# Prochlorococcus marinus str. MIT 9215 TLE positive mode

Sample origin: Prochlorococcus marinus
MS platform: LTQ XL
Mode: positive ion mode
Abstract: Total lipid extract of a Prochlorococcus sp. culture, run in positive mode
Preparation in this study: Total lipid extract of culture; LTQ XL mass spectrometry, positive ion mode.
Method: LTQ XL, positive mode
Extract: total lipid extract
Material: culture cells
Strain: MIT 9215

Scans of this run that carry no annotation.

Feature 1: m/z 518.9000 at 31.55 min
220.9782; 2
281.0641; 100
296.9384; 1
298.7688; 15
341.1961; 2
415.0677; 4
503.1039; 52

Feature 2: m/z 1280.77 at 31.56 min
617.1520; 31
915.2645; 26
1126.9399; 26
1132.7324; 29
1137.4121; 26
1155.6284; 39
1163.0430; 26
1189.6354; 33
1193.6976; 23
1202.3567; 50
1205.3723; 28
1207.4348; 30
1210.5021; 31
1217.8053; 25
1218.8274; 27
1219.8146; 58
1220.9570; 36
1223.1399; 37
1224.6062; 25
1232.0332; 30
1234.6694; 23
1236.0435; 62
1237.0306; 34
1241.9945; 47
1242.8706; 98
1245.7864; 27
1248.9170; 33
1250.0127; 38
1253.5957; 28
1255.8754; 49
1256.6086; 95
1259.6676; 60
1260.8289; 47
1261.7382; 100
1262.8181; 87
1264.2346; 70

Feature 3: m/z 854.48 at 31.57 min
247.2680; 1
263.1052; 1
265.1525; 3
291.3087; 11
299.1999; 2
307.1631; 1
309.0621; 4
317.2596; 3
335.1686; 5
343.1646; 2
353.2322; 4
361.2485; 1
379.1036; 2
397.1780; 3
423.0681; 1
425.3026; 1
440.9325; 1
469.3309; 1
485.2584; 2
513.4290; 1
529.1443; 1
557.4125; 1
573.4062; 2
579.4291; 3
642.9232; 1
660.3350; 1
661.2852; 1
705.3936; 1
711.3555; 3
731.3010; 1
749.4341; 5
750.5276; 2
793.3570; 6
819.1474; 2
837.3796; 100
838.4436; 13

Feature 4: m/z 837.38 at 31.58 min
247.2750; 36
264.9898; 27
279.0149; 13
291.2637; 100
298.9158; 6
305.2376; 22
307.1307; 7
309.2894; 24
317.2395; 14
319.0698; 13
323.2572; 11
335.0952; 40
343.3882; 19
351.0341; 6
353.2036; 40
361.2888; 9
385.3873; 12
423.1059; 5
431.4109; 10
441.1592; 20
467.0322; 10
469.0809; 11
479.8758; 7
485.4871; 7
529.4487; 21
557.4523; 8
573.0058; 7
617.2188; 15
643.1925; 8
645.5651; 10
687.7163; 8
711.4241; 12
713.6168; 7
749.3387; 44
793.2260; 25
819.2526; 21

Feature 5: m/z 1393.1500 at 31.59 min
830.5896; 12
899.8901; 12
1114.6873; 16
1211.0021; 13
1217.8157; 15
1223.6335; 17
1243.0632; 15
1271.0338; 12
1286.9250; 13
1305.4904; 18
1315.6205; 13
1317.8567; 13
1323.0209; 39
1324.2957; 15
1328.4851; 18
1330.7462; 13
1331.8806; 36
1337.0242; 18
1342.2546; 34
1344.6002; 12
1345.6951; 31
1347.0825; 13
1349.2012; 58
1351.2053; 15
1351.9778; 72
1356.0824; 26
1356.7493; 24
1358.3170; 67
1359.6105; 29
1360.3967; 23
1361.2531; 19
1366.4197; 100
1371.2925; 32
1373.8729; 32
1375.2898; 17
1376.3640; 14

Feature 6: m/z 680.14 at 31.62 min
184.0796; 65
435.4563; 4
450.9822; 4
467.3935; 13
484.9556; 6
505.3929; 5
535.2076; 5
543.6216; 4
546.3298; 4
566.7551; 5
568.4477; 5
577.9736; 5
579.0912; 5
593.4370; 12
594.4067; 5
605.2980; 8
607.3022; 6
615.4418; 5
618.8453; 8
620.4365; 20
621.3746; 10
623.1518; 16
624.4363; 5
634.5002; 6
635.5063; 10
636.3234; 4
643.4312; 10
648.0547; 5
649.1667; 5
650.2313; 4
661.3185; 100
662.3843; 39
663.4280; 7
667.7339; 4
669.9299; 5
671.2053; 6

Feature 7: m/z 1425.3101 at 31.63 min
977.8875; 2
979.1073; 2
1032.6560; 2
1059.8627; 2
1079.0701; 2
1088.0031; 2
1091.2100; 2
1180.2468; 2
1191.1237; 4
1227.0591; 1
1263.6464; 2
1269.8455; 2
1270.4712; 2
1275.9963; 2
1291.1902; 2
1304.8730; 2
1309.1533; 1
1343.6500; 2
1344.4048; 2
1375.8848; 2
1377.7808; 2
1379.1422; 3
1380.2974; 4
1388.0038; 2
1389.7200; 3
1391.3053; 2
1392.6315; 9
1394.4503; 11
1395.5865; 4
1398.0603; 2
1402.3282; 8
1404.7737; 4
1406.0153; 2
1406.8175; 3
1407.8744; 2
1422.9998; 100

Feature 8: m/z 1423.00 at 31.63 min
550.1876; 3
748.1093; 4
754.0757; 3
757.2213; 2
766.9631; 3
864.0907; 4
866.0750; 4
967.1995; 6
978.9967; 18
1057.7743; 3
1071.1475; 2
1078.2101; 16
1079.2384; 14
1089.9374; 5
1090.8701; 29
1092.2114; 2
1171.1522; 3
1172.1724; 4
1177.8533; 6
1178.9504; 5
1180.0522; 3
1190.1370; 7
1190.9796; 39
1271.1396; 3
1289.8386; 8
1291.0051; 100
1387.4946; 3

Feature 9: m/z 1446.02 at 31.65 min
766.2684; 10
841.2457; 10
1006.8947; 12
1167.0184; 13
1297.9869; 11
1311.6676; 100
1328.2140; 16
1338.7373; 10
1339.4502; 13
1351.4124; 77
1352.2882; 13
1356.5872; 10
1366.0933; 11
1373.8572; 14
1374.6290; 9
1376.0840; 16
1380.5870; 11
1381.6052; 12
1385.0458; 12
1386.2196; 32
1389.3193; 10
1390.4565; 44
1404.9282; 14
1405.6595; 12
1407.1711; 17
1410.3798; 10
1411.3713; 15
1412.7844; 17
1413.5209; 10
1414.6912; 17
1419.3862; 17
1421.5465; 13
1423.8231; 19
1426.0840; 31
1426.8879; 29
1427.9525; 18

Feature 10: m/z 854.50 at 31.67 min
247.2184; 2
265.1615; 2
279.2729; 1
291.1855; 10
299.2059; 2
309.1484; 3
317.1672; 3
323.1385; 1
333.3500; 1
335.1513; 4
353.1464; 4
379.1789; 1
387.3206; 1
397.1276; 4
422.9677; 2
441.2390; 3
469.3066; 1
485.1774; 2
529.2238; 3
551.5710; 1
557.0318; 1
573.3544; 3
579.3577; 3
580.5182; 2
617.2878; 1
643.1841; 2
660.4300; 1
661.3312; 2
711.3690; 4
731.2984; 1
749.6274; 3
793.4012; 4
819.4230; 1
835.1730; 2
837.3654; 100
838.4317; 13

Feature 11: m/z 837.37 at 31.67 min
247.1511; 18
260.8317; 9
262.9313; 12
265.1761; 9
289.2898; 11
291.2967; 100
299.1459; 23
301.2739; 9
305.2493; 8
309.0329; 37
317.3161; 13
319.3450; 16
323.1850; 20
333.1963; 19
335.1690; 41
343.0719; 20
353.0367; 28
378.9164; 15
387.3476; 15
397.0516; 36
431.1711; 10
439.4250; 11
441.2009; 15
469.2326; 12
485.2111; 31
529.5607; 8
556.7842; 14
573.2542; 15
601.2990; 13
615.7457; 8
705.3851; 24
711.2545; 27
749.3961; 29
793.3585; 78
818.7378; 17
828.6660; 19

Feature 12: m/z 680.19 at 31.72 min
183.9877; 88
185.0649; 9
450.3790; 5
452.3801; 4
465.8229; 4
485.2437; 5
511.7148; 4
548.5044; 6
564.4995; 5
567.6580; 10
572.2122; 4
577.6251; 8
589.4453; 4
593.3918; 15
605.4979; 5
618.5698; 6
619.5515; 20
620.5649; 19
621.6974; 7
623.3166; 15
624.7902; 4
627.2656; 7
634.2004; 8
635.2322; 4
636.3053; 7
640.9784; 7
642.7943; 8
643.5513; 11
644.4426; 4
648.2183; 15
657.0305; 6
661.2664; 100
662.4482; 39
663.6334; 24
670.2113; 4
671.5281; 5

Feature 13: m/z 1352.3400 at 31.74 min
916.7719; 37
1020.0400; 22
1157.5134; 21
1158.4663; 19
1166.0481; 24
1176.2365; 25
1191.3511; 19
1209.8046; 30
1214.8402; 21
1218.8159; 49
1223.4594; 21
1226.7070; 30
1236.0271; 22
1247.5288; 18
1253.1331; 21
1282.5054; 66
1284.2430; 62
1288.5396; 30
1290.3463; 25
1291.9196; 26
1292.7375; 33
1304.9634; 22
1307.5959; 19
1315.3928; 24
1317.1471; 42
1318.5187; 40
1319.3774; 33
1320.6289; 20
1322.2231; 98
1327.3235; 28
1329.9265; 100
1332.2356; 28
1333.3491; 41
1334.5784; 28
1335.3206; 27
1336.7793; 21

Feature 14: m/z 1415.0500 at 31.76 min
907.4264; 17
973.3463; 21
1117.4730; 33
1159.2618; 18
1194.8313; 20
1232.5452; 17
1242.8334; 47
1252.8027; 21
1254.4321; 22
1262.1077; 19
1267.2041; 20
1274.2434; 19
1282.3776; 21
1298.9202; 29
1309.8624; 34
1315.0944; 21
1323.3977; 24
1343.8738; 54
1346.5551; 23
1353.5378; 24
1354.8715; 100
1356.2690; 74
1365.2710; 19
1367.2794; 21
1369.4109; 46
1370.8488; 18
1376.6744; 30
1378.3057; 71
1379.3466; 26
1380.1766; 42
1383.0453; 26
1383.8788; 40
1394.9786; 49
1395.7657; 53
1396.7953; 48
1402.1892; 21

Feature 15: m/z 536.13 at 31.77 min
221.0863; 1
281.0677; 66
297.0007; 1
298.8193; 8
341.1147; 2
415.1976; 2
503.0178; 45
517.2379; 2
518.9189; 100
519.9816; 1

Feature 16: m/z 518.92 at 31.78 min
221.1310; 2
281.0454; 100
297.1580; 2
298.8040; 12
341.1146; 1
415.1500; 4
502.9624; 59

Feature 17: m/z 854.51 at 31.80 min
235.1372; 1
247.2715; 2
265.2141; 2
279.0945; 1
291.3159; 12
299.2612; 2
309.1935; 3
317.3106; 1
319.2601; 1
335.2834; 3
343.2099; 1
353.1866; 4
397.3508; 4
441.2300; 3
449.2673; 1
466.9507; 1
485.2708; 2
511.1337; 1
529.3237; 3
551.7012; 2
565.7556; 1
573.2623; 3
579.5455; 5
580.5566; 3
617.3743; 1
660.2448; 2
661.3033; 2
705.3053; 1
731.4695; 2
749.3493; 3
793.3384; 4
819.3541; 1
834.8027; 1
835.4501; 2
837.3699; 100
838.4475; 12

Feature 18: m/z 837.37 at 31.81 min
263.2057; 8
265.2707; 10
289.2974; 18
291.3534; 100
299.2086; 26
309.0759; 23
317.3025; 13
335.1298; 17
343.1830; 14
353.1319; 46
359.0150; 7
361.1130; 14
387.1486; 15
395.0987; 6
397.1271; 14
441.1606; 12
469.3853; 16
485.4877; 33
511.3672; 6
513.5563; 22
529.2672; 36
547.4421; 8
557.5435; 6
573.4451; 6
601.4015; 9
617.4244; 21
672.9673; 8
678.6061; 9
705.6199; 8
711.3979; 37
731.1931; 6
744.9245; 9
749.5839; 51
793.2567; 70
794.1110; 11
818.8568; 20

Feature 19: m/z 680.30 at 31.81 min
184.0514; 100
184.9471; 9
450.2778; 4
462.3311; 4
467.3917; 6
468.4947; 3
506.4637; 3
517.5201; 3
548.4178; 4
562.7834; 6
565.3814; 4
570.8026; 4
584.4921; 5
591.3307; 3
593.5363; 8
605.2184; 3
610.6970; 3
619.2465; 8
619.9294; 3
621.1896; 9
623.3995; 10
624.4944; 3
632.8098; 5
633.9741; 4
634.9603; 7
635.9986; 5
642.5235; 4
644.3273; 8
645.2229; 3
647.2319; 4
648.3813; 5
660.4139; 8
661.3991; 51
662.3848; 41
663.4839; 11
669.9223; 9

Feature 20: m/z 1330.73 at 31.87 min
813.4989; 17
885.1285; 16
1018.9984; 15
1032.0212; 18
1142.1746; 15
1156.6050; 17
1159.1089; 17
1163.3779; 14
1168.4885; 14
1218.3452; 18
1224.4409; 14
1231.0465; 15
1232.6582; 23
1233.2966; 43
1236.4143; 19
1241.0938; 21
1249.8994; 27
1254.1992; 25
1255.4282; 15
1258.1160; 17
1262.0312; 26
1268.3505; 29
1273.8986; 35
1276.8325; 19
1283.2207; 21
1284.7952; 23
1286.4128; 88
1289.3781; 23
1294.1702; 35
1296.4449; 100
1297.6384; 23
1298.8479; 24
1299.5601; 14
1307.4858; 16
1310.5175; 66
1311.8418; 57

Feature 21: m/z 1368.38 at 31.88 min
731.7601; 13
1044.6660; 14
1092.5487; 18
1136.3982; 12
1197.9604; 14
1204.4875; 15
1206.3718; 13
1207.0209; 13
1208.5126; 13
1228.3892; 27
1231.1857; 31
1257.8623; 23
1275.9165; 16
1280.2271; 14
1281.9066; 78
1283.4954; 27
1307.4935; 30
1308.4255; 29
1317.7372; 17
1321.7322; 90
1322.6770; 27
1324.3217; 13
1328.4448; 13
1331.3258; 42
1332.3419; 20
1333.1198; 25
1339.9010; 14
1340.9293; 95
1342.0652; 12
1342.6910; 12
1343.2975; 12
1345.3972; 20
1348.7493; 100
1349.5593; 37
1350.4659; 51
1351.3917; 24

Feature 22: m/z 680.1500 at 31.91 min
184.1067; 100
185.0719; 6
450.4630; 8
467.4633; 7
468.5463; 8
517.2914; 4
551.4958; 7
567.2558; 9
568.4395; 6
592.4808; 5
593.5698; 10
594.8509; 5
602.6030; 5
607.3050; 5
618.5124; 9
620.3766; 13
622.8046; 7
623.5388; 8
624.6677; 12
634.1757; 10
635.4050; 8
636.3274; 4
637.3255; 5
642.2233; 6
642.9694; 6
643.5720; 7
644.3869; 8
646.8486; 6
647.6296; 7
648.3514; 5
660.8675; 32
661.5453; 44
662.4686; 49
663.6030; 5
670.5100; 7
678.6475; 5

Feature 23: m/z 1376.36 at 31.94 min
906.3248; 20
949.9626; 19
1018.5415; 20
1046.3440; 25
1140.5137; 30
1163.5398; 31
1166.0222; 38
1256.7644; 24
1265.5271; 21
1269.5071; 31
1277.3502; 30
1281.6272; 29
1297.1720; 29
1300.4558; 19
1305.8892; 22
1307.7490; 64
1311.6490; 29
1315.8501; 19
1316.6687; 42
1321.8833; 28
1323.0885; 25
1326.2410; 100
1327.9712; 25
1329.3989; 33
1334.7966; 27
1335.6448; 24
1338.7605; 36
1340.5217; 26
1342.4998; 20
1343.2456; 39
1346.8007; 42
1349.3821; 75
1354.4053; 24
1355.7836; 55
1357.0867; 89
1358.2092; 48

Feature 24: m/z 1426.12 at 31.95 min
580.3124; 7
701.9734; 6
1092.0850; 7
1129.0476; 6
1181.6100; 8
1191.0085; 9
1205.7234; 6
1213.9988; 6
1229.9344; 8
1271.8746; 7
1276.5266; 8
1285.9524; 16
1288.4360; 8
1292.1990; 9
1306.7145; 17
1310.6074; 12
1312.6250; 10
1327.0137; 6
1331.9669; 6
1347.6108; 7
1351.0510; 7
1360.9124; 7
1364.6370; 8
1370.1709; 9
1378.4470; 10
1380.1671; 27
1389.4363; 41
1391.4417; 16
1392.5597; 14
1394.1241; 54
1395.7096; 22
1398.9108; 6
1405.9314; 8
1406.8075; 15
1407.7344; 29
1423.9474; 100

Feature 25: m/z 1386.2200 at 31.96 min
722.4229; 23
723.4395; 29
837.4973; 22
982.3224; 20
1036.7219; 24
1106.3912; 27
1111.8806; 21
1124.3137; 30
1127.8431; 34
1193.1525; 20
1228.7224; 20
1273.0835; 32
1279.5188; 55
1291.7629; 21
1293.5706; 20
1299.9895; 52
1312.9111; 23
1316.8137; 100
1325.7480; 22
1327.0974; 28
1327.8538; 49
1335.7316; 29
1336.5485; 34
1345.7939; 21
1346.8369; 28
1348.0403; 25
1351.1796; 23
1354.3057; 35
1355.0060; 65
1357.4684; 72
1359.4926; 28
1360.6799; 45
1365.8501; 81
1366.8755; 69
1367.8660; 27
1370.9908; 48

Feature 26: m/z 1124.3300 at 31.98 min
446.6995; 20
562.3348; 18
842.5057; 29
843.7191; 24
844.5015; 32
855.9662; 15
910.7106; 16
948.2212; 17
953.6926; 18
968.6610; 45
991.0403; 33
992.1013; 17
1023.7485; 16
1024.6963; 20
1034.6790; 17
1053.5732; 18
1060.1667; 17
1061.8846; 45
1064.8009; 17
1066.5354; 40
1076.5059; 40
1079.5223; 30
1085.2090; 39
1087.1453; 30
1087.8352; 26
1091.4741; 22
1092.3848; 15
1095.8335; 17
1096.7761; 16
1099.3053; 16
1101.7755; 26
1104.5665; 56
1105.9631; 100
1106.6664; 69
1107.8672; 69
1110.0317; 28

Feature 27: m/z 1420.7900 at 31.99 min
755.0599; 4
822.6965; 5
878.0696; 7
965.9760; 4
977.9945; 32
978.9329; 8
1057.9509; 5
1078.0540; 27
1078.9641; 14
1089.9910; 48
1091.1924; 9
1134.6597; 4
1169.7455; 5
1178.0012; 20
1179.0627; 4
1189.9536; 77
1191.0115; 9
1200.3379; 5
1289.3284; 8
1289.9873; 100
1291.0049; 28
1307.4606; 8
1349.2633; 5
1359.7205; 11
1366.8236; 6
1378.8739; 4
1382.6184; 5
1385.6212; 4
1387.9966; 4
1390.4349; 12
1394.0388; 8
1395.6410; 4
1397.1932; 5
1400.6578; 7
1401.5917; 5
1402.5524; 6

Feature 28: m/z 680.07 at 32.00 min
184.0371; 100
450.3580; 7
451.2075; 5
467.5490; 6
468.4542; 10
565.2594; 5
567.3824; 5
581.7189; 4
592.3514; 5
593.4203; 11
604.5219; 7
605.3145; 10
607.3894; 8
612.2968; 4
615.3337; 5
619.4041; 16
620.4962; 13
621.5808; 9
623.1952; 28
624.5453; 12
633.4120; 5
635.3776; 11
636.3224; 7
637.2435; 4
643.0682; 21
643.7841; 7
644.4714; 6
647.3721; 6
649.6730; 6
660.4324; 12
661.3885; 75
662.5283; 29
663.4068; 9
664.3344; 5
670.1675; 5
678.5633; 11

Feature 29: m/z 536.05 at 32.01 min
221.0516; 1
281.0193; 73
297.0145; 1
298.7430; 8
341.1357; 2
414.9734; 1
476.3586; 1
499.9303; 1
503.0414; 50
517.2313; 2
518.8774; 100
519.8365; 1

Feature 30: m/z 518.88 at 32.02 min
221.1277; 3
265.0797; 1
281.0777; 100
297.0736; 2
298.3063; 2
298.9229; 11
341.0131; 3
415.0903; 2
500.2006; 1
502.9736; 60

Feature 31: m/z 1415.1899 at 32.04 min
1094.4478; 18
1183.9563; 14
1188.5100; 15
1209.8054; 15
1230.5200; 14
1296.9673; 19
1300.1619; 64
1307.8838; 20
1309.0745; 28
1314.7002; 14
1322.6311; 18
1325.3977; 13
1327.1412; 33
1336.3112; 31
1342.8398; 22
1344.7290; 22
1358.7809; 53
1361.4106; 28
1364.1273; 24
1365.2642; 40
1366.5089; 21
1371.1583; 24
1374.5568; 26
1376.2246; 23
1377.4917; 30
1378.5073; 19
1379.6749; 25
1381.7329; 28
1382.4174; 20
1386.7916; 100
1393.3177; 61
1394.5591; 51
1395.8041; 24
1397.0530; 21
1398.0837; 22
1399.6179; 13

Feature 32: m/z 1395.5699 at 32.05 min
465.1045; 11
1097.8079; 11
1137.7108; 11
1199.4767; 13
1200.2698; 17
1234.4587; 13
1251.1476; 11
1260.3286; 21
1279.7717; 21
1287.7231; 29
1294.9751; 15
1298.3961; 14
1302.5826; 14
1313.6799; 12
1323.0345; 25
1330.3198; 19
1333.3022; 16
1335.6250; 12
1336.3745; 14
1337.8379; 14
1339.7188; 11
1345.7233; 22
1349.4741; 23
1350.3621; 25
1352.2521; 66
1354.6385; 24
1358.6135; 28
1361.4473; 100
1362.9778; 18
1365.5525; 18
1369.0669; 17
1369.8829; 12
1375.3015; 23
1375.9719; 36
1377.1628; 23
1378.0720; 15

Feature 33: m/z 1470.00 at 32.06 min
517.2402; 6
544.5428; 13
772.9083; 11
919.3625; 7
1274.7913; 7
1287.6448; 7
1304.5640; 6
1308.4080; 6
1313.2816; 7
1361.0125; 9
1362.0830; 8
1366.4934; 12
1385.9641; 6
1394.1313; 7
1396.8984; 7
1405.8130; 14
1408.5773; 7
1409.2731; 22
1415.2253; 26
1417.0338; 11
1417.9690; 32
1420.7297; 8
1422.9612; 48
1423.9235; 13
1425.3301; 15
1427.3844; 17
1432.7645; 36
1434.5532; 7
1435.5087; 17
1437.4025; 8
1438.4735; 100
1440.7611; 7
1442.2111; 6
1450.3374; 20
1451.2233; 16
1452.4110; 10

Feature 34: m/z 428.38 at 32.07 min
144.0129; 78
145.0850; 2
162.1163; 6
200.1418; 15
218.1432; 5
307.9730; 2
341.1373; 100
342.2789; 1
358.7205; 12
384.3956; 29
385.4533; 3

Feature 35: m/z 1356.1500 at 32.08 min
894.2773; 22
1029.0210; 22
1062.2035; 35
1156.0652; 38
1196.2289; 22
1199.6155; 46
1207.2180; 25
1210.9600; 39
1217.6560; 23
1249.4349; 29
1251.0060; 25
1255.1804; 25
1279.3391; 22
1281.6121; 39
1282.9241; 37
1289.7223; 63
1293.6979; 50
1294.7295; 39
1297.3193; 45
1298.2166; 32
1300.8884; 23
1312.1183; 23
1315.3057; 33
1317.6332; 25
1319.0803; 49
1319.8291; 25
1320.5789; 39
1322.3545; 33
1323.1768; 38
1324.0464; 35
1325.7504; 41
1332.0458; 39
1333.3901; 37
1335.5415; 33
1336.4741; 100
1337.6995; 54

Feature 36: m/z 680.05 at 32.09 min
184.0888; 100
184.9732; 6
406.9141; 5
466.8768; 5
467.6650; 10
468.5684; 4
485.1304; 5
494.5772; 4
505.1689; 5
514.3486; 4
544.2365; 6
547.3974; 7
548.7933; 5
561.4757; 4
567.1758; 6
568.2598; 7
577.5024; 5
581.5546; 4
601.3878; 4
604.2129; 6
619.2507; 14
622.1328; 11
623.3132; 12
633.3517; 7
634.3776; 6
637.2606; 5
642.9686; 15
643.9076; 8
648.4111; 5
660.6284; 23
661.3980; 70
662.3911; 35
663.4237; 9
664.5754; 5
670.1377; 6
671.0456; 4

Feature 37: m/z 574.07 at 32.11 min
236.1487; 14
316.3290; 12
318.2497; 12
326.3381; 2
327.6968; 2
331.1132; 59
334.2018; 10
336.3080; 15
346.1963; 37
347.2487; 4
362.1692; 3
364.1694; 28
365.2296; 4
379.1359; 3
419.4193; 2
428.4406; 34
429.4835; 9
446.3893; 43
447.4413; 5
456.4427; 21
457.5141; 6
467.1871; 3
474.4431; 17
475.3076; 6
513.4072; 3
514.3445; 3
515.2260; 4
519.7979; 2
521.5568; 2
531.2598; 2
537.1944; 4
539.2846; 65
555.2393; 13
556.4209; 65
557.0507; 100
557.8713; 4

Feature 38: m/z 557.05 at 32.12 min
219.1640; 3
235.9335; 10
283.2432; 5
287.2304; 4
313.2872; 65
318.1685; 2
328.3673; 2
331.2003; 100
337.3586; 4
346.1727; 52
347.1069; 18
370.2646; 11
371.2221; 2
375.3358; 3
377.3063; 3
382.2621; 2
413.3401; 2
428.3360; 65
446.4118; 17
447.5496; 5
455.8138; 5
456.5267; 5
457.4691; 2
468.1790; 1
476.5429; 2
496.0499; 7
497.8185; 4
511.3257; 3
513.2073; 3
520.1718; 2
525.1336; 3
528.5421; 9
529.3943; 5
538.3398; 15
539.4050; 80

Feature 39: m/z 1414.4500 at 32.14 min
797.3157; 12
999.6951; 10
1007.4899; 9
1079.1534; 9
1135.7476; 10
1141.5376; 10
1176.9993; 9
1189.8501; 14
1235.4873; 12
1237.6826; 12
1239.8217; 21
1265.5276; 19
1324.0481; 11
1325.1859; 36
1330.0139; 40
1331.1217; 10
1333.3479; 24
1343.0784; 11
1347.9841; 15
1352.3599; 20
1353.1067; 10
1355.6146; 17
1361.0017; 19
1370.8010; 51
1373.8794; 21
1376.2900; 10
1377.0057; 100
1378.6169; 11
1379.4425; 15
1383.9165; 29
1390.6820; 14
1391.8563; 13
1392.9375; 16
1394.2880; 21
1395.2981; 15
1396.5671; 32

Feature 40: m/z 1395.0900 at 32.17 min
653.5599; 13
931.7748; 11
1001.5414; 11
1019.2031; 11
1049.2063; 15
1170.8169; 10
1230.2023; 14
1253.4169; 20
1258.6112; 14
1263.0541; 10
1279.3408; 13
1283.1207; 11
1302.3126; 12
1306.3767; 11
1310.0420; 17
1329.7651; 10
1331.4128; 44
1335.0985; 18
1336.1040; 36
1336.9547; 25
1339.1783; 29
1348.8156; 12
1349.5005; 20
1352.1644; 100
1358.4814; 20
1359.7874; 22
1360.6993; 20
1361.9680; 33
1365.0583; 16
1368.2729; 30
1371.3948; 96
1372.8992; 15
1375.1565; 40
1375.8761; 20
1376.6542; 15
1377.5291; 16
